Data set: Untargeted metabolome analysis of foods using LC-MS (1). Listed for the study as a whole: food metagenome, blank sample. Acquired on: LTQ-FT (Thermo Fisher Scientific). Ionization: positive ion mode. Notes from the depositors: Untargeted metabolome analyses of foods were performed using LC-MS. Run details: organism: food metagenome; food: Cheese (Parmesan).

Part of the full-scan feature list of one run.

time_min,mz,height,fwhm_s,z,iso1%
100.90,753.634,2.0e4,32,-,-
100.95,747.521,2.8e5,71,1,52
100.95,1212.967,1.4e5,25,1,65
100.95,637.542,1.4e5,29,1,51
100.95,1230.977,1.1e5,22,1,76
100.95,712.564,9.9e4,18,-,-
100.95,668.553,9.0e4,65,1,26
100.95,993.747,8.7e4,25,1,68
100.95,642.531,8.6e4,53,-,-
100.95,368.316,8.5e4,18,-,-
100.95,708.567,8.3e4,15,-,-
100.95,267.268,4.8e4,22,-,-
100.95,521.457,4.3e4,33,-,-
100.95,774.603,4.2e4,28,-,-
100.95,809.621,4.2e4,15,-,-
100.95,1126.937,3.6e4,19,-,-
100.95,563.832,3.5e4,202,-,-
100.95,754.627,3.4e4,22,-,-
100.95,864.538,2.9e4,81,-,-
100.95,1127.635,2.7e4,25,-,-
100.95,547.475,2.7e4,18,-,-
100.95,664.564,2.7e4,18,-,-
100.95,767.618,2.6e4,100,-,-
100.95,198.185,2.6e4,25,-,-
100.95,561.493,2.2e4,59,-,-
100.95,655.454,2.2e4,33,-,-
100.99,653.534,6.1e5,25,1,43
100.99,572.489,5.4e5,62,1,36
100.99,853.790,2.6e5,15,1,64
100.99,549.489,2.2e5,22,1,33
100.99,686.537,2.0e5,16,1,71
100.99,937.866,1.4e5,22,1,72
100.99,666.605,1.2e5,29,-,-
100.99,683.573,1.2e5,251,-,-
100.99,355.285,1.2e5,18,1,28
100.99,409.332,1.2e5,22,-,-
100.99,808.626,9.0e4,22,1,44
100.99,967.832,7.9e4,18,1,72
100.99,411.347,7.4e4,32,-,-
100.99,564.536,7.0e4,103,-,-
